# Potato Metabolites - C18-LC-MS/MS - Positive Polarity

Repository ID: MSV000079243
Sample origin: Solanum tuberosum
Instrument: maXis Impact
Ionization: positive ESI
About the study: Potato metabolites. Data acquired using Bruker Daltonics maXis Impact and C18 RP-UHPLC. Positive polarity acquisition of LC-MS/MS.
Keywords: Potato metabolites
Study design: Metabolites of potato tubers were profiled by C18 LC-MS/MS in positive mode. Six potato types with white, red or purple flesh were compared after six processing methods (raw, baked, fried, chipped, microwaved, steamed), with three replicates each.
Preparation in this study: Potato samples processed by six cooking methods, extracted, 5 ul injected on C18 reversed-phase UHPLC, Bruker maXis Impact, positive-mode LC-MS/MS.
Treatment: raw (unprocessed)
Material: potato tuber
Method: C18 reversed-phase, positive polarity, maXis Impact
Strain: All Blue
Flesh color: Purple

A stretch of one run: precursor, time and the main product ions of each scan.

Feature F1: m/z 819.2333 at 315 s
strong (>30%): 147.043 249.039 293.101
medium (5-30%): 119.048 148.045 213.094 250.043 257.079 275.091 294.105 411.091 412.093
weak (<5%): 102.055 133.063 148.993 149.050 165.055 169.046 171.081 173.059 187.071 214.101 223.065 251.045 295.110 317.072 413.093 527.141

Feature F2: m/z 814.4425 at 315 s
strong (>30%): 147.044 249.041 293.100
medium (5-30%): 91.063 101.075 102.055 129.102 137.059 143.080 162.065 173.088 173.109 185.092 203.135 213.092 229.115 231.098 243.083 243.136 298.139 342.140 397.209 411.089 484.205 484.237 712.404 783.527 814.439

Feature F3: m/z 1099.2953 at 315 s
strong (>30%): 483.091 645.141
medium (5-30%): 93.072 147.044 169.050 213.083 249.039 293.100 317.067 323.122 360.087 398.254 411.091 468.127 483.182 484.098 485.095 486.135 544.260 646.141 771.198 834.091 933.261 934.259 937.237 938.251 1091.218 1099.293

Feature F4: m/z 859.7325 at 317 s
strong (>30%): 147.044 249.041 293.100 357.061
medium (5-30%): 97.067 121.104 129.106 131.073 133.072 136.075 148.048 159.092 185.094 203.105 209.098 217.130 317.066 369.218 399.061 400.069 401.099 552.774 563.165 563.211 621.813 809.155 810.152 855.381

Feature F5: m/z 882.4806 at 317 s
strong (>30%): 147.046 293.102 668.442 864.569 882.482
medium (5-30%): 99.091 130.048 147.076 155.122 169.099 185.063 201.117 215.138 227.097 228.142 270.114 270.180 317.063 324.124 371.167 383.206 411.087 432.784 486.171 592.938 629.327 710.462 878.444

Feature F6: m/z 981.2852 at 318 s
strong (>30%): 147.044 249.039 293.101 411.091
medium (5-30%): 148.047 213.090 250.043 275.090 294.106 412.094 527.140 703.183
weak (<5%): 143.035 165.056 169.050 187.077 205.050 215.067 231.103 234.019 251.045 257.082 295.107 365.082 413.099 455.157 528.144 704.185

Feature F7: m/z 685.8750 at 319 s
strong (>30%): 187.142 215.138 622.029
medium (5-30%): 101.107 104.080 107.072 120.078 129.096 136.073 166.086 181.094 187.107 212.149 217.118 226.125 242.158 247.136 257.138 303.053 322.952 361.012 371.074 534.260 540.004 544.753 584.323 623.037 682.589

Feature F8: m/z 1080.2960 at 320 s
strong (>30%): 147.042 293.102 448.103 464.095 626.149 918.240 1080.297
medium (5-30%): 148.048 317.059 380.079 429.076 446.082 449.106 460.067 462.079 465.101 608.141 610.151 624.130 627.154 772.208 788.199 789.207 916.230 917.227 919.246 1064.929 1078.282

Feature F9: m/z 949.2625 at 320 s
strong (>30%): 147.043 293.102 331.080 332.084 459.095
medium (5-30%): 148.048 169.057 177.057 209.044 213.090 226.161 257.078 294.106 315.042 317.063 333.055 333.091 357.057 381.070 399.069 425.094 460.086 478.113 479.117 493.132 494.092 785.227 786.227

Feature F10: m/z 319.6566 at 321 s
strong (>30%): 123.044 222.111
medium (5-30%): 105.038 119.046 124.047 163.074 165.055 221.137 223.115 293.186 310.212
weak (<5%): 111.044 117.072 123.084 125.043 136.099 136.120 137.059 139.126 145.023 145.114 161.098 164.893 166.059 220.746 236.127 239.139 294.188

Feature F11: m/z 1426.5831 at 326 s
strong (>30%): 377.155 563.221 1426.584
medium (5-30%): 110.075 130.064 293.109 324.130 325.136 349.170 378.161 420.200 448.196 449.190 564.218 973.188 1070.455 1070.931 1368.572 1400.961 1411.713 1417.886 1417.935 1419.987 1420.275 1420.615 1421.251 1421.840 1422.013

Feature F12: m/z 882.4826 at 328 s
strong (>30%): 882.483
medium (5-30%): 86.095 102.073 115.038 120.079 129.098 130.063 147.039 147.072 159.089 195.070 201.124 221.104 249.100 254.137 467.199 593.302 670.340 677.399 685.054 697.774 816.880 818.540 827.124 848.076 878.456 879.449 880.458
